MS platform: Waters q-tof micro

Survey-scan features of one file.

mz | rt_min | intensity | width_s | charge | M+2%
144.982 | 1.25 | 1.1e3 | 8 | - | -
377.328 | 1.25 | 9.3e2 | 2 | - | -
301.137 | 1.25 | 6.1e2 | 1 | - | -
279.096 | 1.25 | 4.8e2 | 1 | - | -
425.372 | 1.26 | 7.4e2 | 2 | - | -
352.319 | 1.26 | 7.2e2 | 2 | - | -
790.582 | 1.26 | 1.1e3 | 3 | - | -
696.386 | 1.26 | 7.6e2 | 1 | - | -
360.362 | 1.26 | 6.4e2 | 2 | - | -
747.560 | 1.26 | 5.5e2 | 2 | - | -
133.095 | 1.27 | 6.1e2 | 1 | - | -
483.402 | 1.27 | 4.9e2 | 2 | - | -
430.377 | 1.27 | 4.7e2 | 2 | - | -
84.960 | 1.27 | 5.7e2 | 2 | - | -
114.090 | 1.27 | 5.8e2 | 3 | - | -
615.500 | 1.27 | 4.7e2 | 2 | - | -
239.150 | 1.28 | 1.1e3 | 3 | - | -
195.122 | 1.28 | 1.3e3 | 5 | - | -
390.281 | 1.29 | 4.7e2 | 1 | - | -
408.372 | 1.29 | 4.9e2 | 1 | - | -
151.098 | 1.31 | 1.0e3 | 5 | - | -
171.138 | 1.31 | 7.5e2 | 3 | - | -
408.359 | 1.31 | 5.5e2 | 2 | - | -
341.266 | 1.31 | 5.3e2 | 2 | - | -
438.375 | 1.31 | 7.9e2 | 1 | - | -
151.096 | 1.31 | 9.5e2 | 6 | - | -
403.351 | 1.31 | 8.0e2 | 3 | - | -
133.086 | 1.31 | 6.9e2 | 3 | - | -
105.954 | 1.31 | 4.7e2 | 11 | - | -
320.285 | 1.32 | 6.1e2 | 3 | - | -
380.278 | 1.32 | 4.7e2 | 3 | - | -
465.374 | 1.32 | 6.8e2 | 5 | - | -
89.060 | 1.32 | 6.7e2 | 2 | - | -
237.146 | 1.32 | 5.1e2 | 4 | - | -
556.446 | 1.32 | 4.8e2 | 2 | - | -
424.358 | 1.32 | 4.6e2 | 2 | - | -
103.955 | 1.33 | 7.8e2 | 5 | - | -
250.181 | 1.33 | 5.6e2 | 2 | - | -
167.156 | 1.33 | 8.0e2 | 1 | - | -
512.424 | 1.33 | 5.5e2 | 2 | - | -
275.253 | 1.34 | 8.0e2 | 2 | - | -
339.344 | 1.34 | 6.1e2 | 2 | - | -
301.139 | 1.34 | 5.5e2 | 3 | - | -
615.483 | 1.34 | 1.2e3 | 2 | - | -
275.260 | 1.34 | 6.6e2 | 3 | - | -
527.433 | 1.34 | 5.1e2 | 4 | - | -
297.239 | 1.34 | 6.4e2 | 2 | - | -
107.071 | 1.34 | 5.8e2 | 2 | - | -
465.381 | 1.35 | 9.1e2 | 1 | - | -
350.250 | 1.35 | 5.2e2 | 1 | - | -
326.376 | 1.36 | 9.8e2 | 3 | - | -
283.174 | 1.36 | 6.5e2 | 4 | - | -
133.084 | 1.36 | 4.6e2 | 3 | - | -
570.482 | 1.37 | 9.1e2 | 3 | - | -
512.418 | 1.37 | 6.1e2 | 1 | - | -
135.117 | 1.37 | 6.4e2 | 2 | - | -
146.980 | 1.37 | 6.3e2 | 4 | - | -
407.351 | 1.37 | 5.0e2 | 1 | - | -
377.324 | 1.37 | 9.1e2 | 6 | - | -
167.154 | 1.37 | 9.0e2 | 2 | - | -
239.147 | 1.38 | 9.8e2 | 2 | - | -
193.143 | 1.38 | 5.5e2 | 1 | - | -
147.116 | 1.38 | 5.3e2 | 3 | - | -
509.400 | 1.38 | 6.7e2 | 5 | - | -
222.147 | 1.38 | 6.0e2 | 3 | - | -
200.164 | 1.38 | 6.7e2 | 2 | - | -
130.160 | 1.38 | 5.9e2 | 4 | - | -
615.492 | 1.38 | 5.2e2 | 2 | - | -
153.128 | 1.39 | 5.1e2 | 1 | - | -
279.095 | 1.40 | 7.8e2 | 2 | - | -
898.083 | 1.41 | 1.2e3 | 3 | - | -
583.389 | 1.41 | 1.1e3 | 3 | - | -
1181.798 | 1.41 | 9.1e2 | 2 | - | -
901.092 | 1.41 | 8.3e2 | 2 | - | -
1144.801 | 1.41 | 6.6e2 | 3 | - | -
567.422 | 1.42 | 1.0e3 | 1 | - | -
526.322 | 1.42 | 7.2e2 | 3 | - | -
86.097 | 1.42 | 5.2e2 | 2 | - | -
1149.353 | 1.42 | 4.5e2 | 1 | - | -
593.384 | 1.42 | 8.1e2 | 2 | - | -
715.382 | 1.42 | 4.6e2 | 2 | - | -
1145.814 | 1.42 | 9.1e2 | 2 | - | -
570.452 | 1.42 | 8.1e2 | 2 | - | -
292.182 | 1.42 | 5.4e2 | 3 | - | -
863.585 | 1.43 | 1.3e3 | 2 | - | -
1182.317 | 1.43 | 9.7e2 | 1 | - | -
897.588 | 1.43 | 9.4e2 | 3 | 1 | -
483.407 | 1.43 | 8.7e2 | 1 | - | -
567.448 | 1.43 | 6.2e2 | 1 | - | -
670.390 | 1.43 | 5.7e2 | 3 | - | -
655.382 | 1.43 | 5.5e2 | 2 | - | -
438.379 | 1.43 | 1.3e3 | 3 | - | -
900.597 | 1.43 | 1.1e3 | 4 | 2 | -
295.299 | 1.43 | 9.6e2 | 3 | - | -
326.375 | 1.43 | 6.7e2 | 3 | - | -
670.362 | 1.43 | 6.5e2 | 3 | - | -
715.350 | 1.43 | 5.2e2 | 2 | - | -
589.424 | 1.43 | 4.7e2 | 3 | - | -
607.380 | 1.43 | 4.5e2 | 2 | 1 | -
1150.806 | 1.44 | 9.8e2 | 3 | - | -
